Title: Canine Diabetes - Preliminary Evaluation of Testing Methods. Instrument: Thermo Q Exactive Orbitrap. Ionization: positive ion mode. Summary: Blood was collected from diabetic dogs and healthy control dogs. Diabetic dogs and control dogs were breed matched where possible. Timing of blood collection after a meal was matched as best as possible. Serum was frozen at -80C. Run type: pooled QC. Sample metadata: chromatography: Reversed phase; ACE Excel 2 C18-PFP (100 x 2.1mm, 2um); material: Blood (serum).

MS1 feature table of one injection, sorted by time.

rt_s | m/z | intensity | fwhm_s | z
417 | 189.1018 | 5.9e5 | 2 | 1
417 | 231.1333 | 4.0e5 | 2 | 1
418 | 311.1229 | 3.3e5 | 2 | 1
418 | 261.1436 | 3.3e5 | 2 | 1
419 | 160.0447 | 2.0e6 | 2 | 2
419 | 151.0396 | 1.0e6 | 2 | 2
419 | 178.1223 | 4.6e5 | 9 | -
419 | 179.5388 | 2.7e5 | 2 | 2
419 | 261.0119 | 1.6e6 | 1 | 1
419 | 271.0406 | 9.4e5 | 2 | 1
419 | 241.0714 | 4.7e5 | 1 | 2
419 | 222.0980 | 4.6e5 | 2 | -
419 | 192.0658 | 3.8e5 | 2 | 2
419 | 182.0686 | 3.5e5 | 2 | -
419 | 306.0501 | 2.8e5 | 2 | 1
419 | 159.0256 | 2.8e5 | 2 | 2
419 | 80.9477 | 2.4e5 | 1 | -
419 | 160.0965 | 8.8e5 | 3 | 1
419 | 195.1124 | 1.2e6 | 2 | 1
420 | 231.1697 | 1.2e6 | 2 | 1
420 | 232.0268 | 6.3e5 | 2 | 1
422 | 89.5067 | 7.1e5 | 5 | -
422 | 312.1293 | 2.5e5 | 2 | 1
422 | 134.0361 | 2.1e6 | 2 | -
422 | 111.0437 | 8.4e5 | 2 | 1
422 | 122.5281 | 5.4e5 | 2 | -
422 | 147.0649 | 5.2e5 | 2 | 1
422 | 129.0545 | 1.3e6 | 2 | 1
423 | 136.5388 | 7.3e5 | 2 | -
423 | 239.1483 | 1.4e6 | 2 | 1
423 | 261.1302 | 1.4e6 | 2 | 1
423 | 256.1747 | 1.0e6 | 2 | 1
423 | 284.2060 | 4.4e5 | 2 | 1
424 | 89.5067 | 7.4e5 | 2 | -
424 | 136.0729 | 4.1e5 | 4 | 1
424 | 182.0809 | 3.8e5 | 2 | 1
424 | 185.0804 | 2.1e6 | 4 | 1
424 | 162.0491 | 1.1e6 | 2 | 2
424 | 220.1174 | 1.1e6 | 2 | 1
424 | 167.0699 | 1.0e6 | 2 | 1
424 | 203.0909 | 9.5e5 | 2 | 1
424 | 225.0728 | 7.9e5 | 2 | 1
424 | 139.0752 | 6.2e5 | 2 | 1
424 | 150.5412 | 5.8e5 | 2 | 2
424 | 141.5359 | 3.4e5 | 4 | -
424 | 126.0912 | 4.7e5 | 2 | 1
425 | 171.1124 | 1.2e6 | 2 | 1
425 | 154.0860 | 6.1e5 | 2 | 1
425 | 146.0598 | 2.8e5 | 2 | -
425 | 113.0596 | 1.0e6 | 3 | 1
425 | 126.0386 | 3.3e5 | 2 | -
426 | 160.0965 | 1.8e6 | 2 | 1
426 | 140.5518 | 3.5e5 | 2 | -
426 | 142.0861 | 3.7e5 | 2 | 1
426 | 70.0125 | 9.8e5 | 85 | -
427 | 209.1378 | 6.9e5 | 2 | 1
427 | 231.1197 | 9.3e5 | 2 | 1
427 | 201.1093 | 4.4e5 | 2 | 1
427 | 214.0890 | 3.3e5 | 2 | 1
427 | 158.1173 | 5.4e5 | 2 | 1
428 | 162.0490 | 2.0e6 | 2 | 2
428 | 167.0699 | 1.7e6 | 2 | 1
428 | 220.1174 | 1.6e6 | 2 | 1
428 | 225.0727 | 1.3e6 | 2 | 1
428 | 139.0751 | 9.8e5 | 2 | 1
428 | 150.5411 | 7.8e5 | 2 | 2
428 | 203.0909 | 6.6e5 | 2 | 1
428 | 141.5358 | 5.3e5 | 2 | -
428 | 230.1382 | 5.3e5 | 2 | 1
428 | 399.2341 | 3.1e5 | 2 | 1
429 | 261.1436 | 4.0e5 | 2 | 1
430 | 255.1331 | 3.6e5 | 2 | 1
430 | 275.1094 | 3.0e5 | 2 | 1
431 | 231.1697 | 6.7e5 | 2 | 1
431 | 196.0600 | 5.6e5 | 2 | -
432 | 121.0283 | 4.8e5 | 2 | 1
432 | 79.0178 | 5.7e5 | 11 | -
432 | 92.5222 | 4.9e5 | 82 | -
433 | 267.1696 | 4.1e5 | 2 | 1
433 | 197.0665 | 9.0e5 | 2 | 1
433 | 351.5238 | 3.7e5 | 2 | 3
434 | 201.1093 | 2.4e5 | 2 | -
434 | 99.0138 | 2.6e5 | 60 | -
435 | 89.5067 | 8.2e5 | 12 | -
436 | 196.0965 | 3.5e5 | 2 | 1
436 | 139.0751 | 6.4e5 | 2 | 1
436 | 192.0685 | 5.6e5 | 2 | -
436 | 82.0222 | 3.8e5 | 42 | -
437 | 158.1172 | 2.2e6 | 2 | 1
437 | 89.5067 | 8.5e5 | 2 | -
437 | 166.0860 | 2.1e6 | 2 | 1
438 | 191.1273 | 7.3e5 | 2 | 1
438 | 156.0672 | 2.9e5 | 2 | 2
438 | 181.0831 | 1.1e6 | 2 | 1
438 | 173.1169 | 8.1e5 | 2 | 1
438 | 155.1063 | 6.9e5 | 2 | 1
438 | 141.0907 | 6.6e5 | 3 | 1
438 | 159.1013 | 4.3e5 | 2 | 1
438 | 204.1590 | 2.6e5 | 2 | -
439 | 127.0388 | 3.2e5 | 2 | -
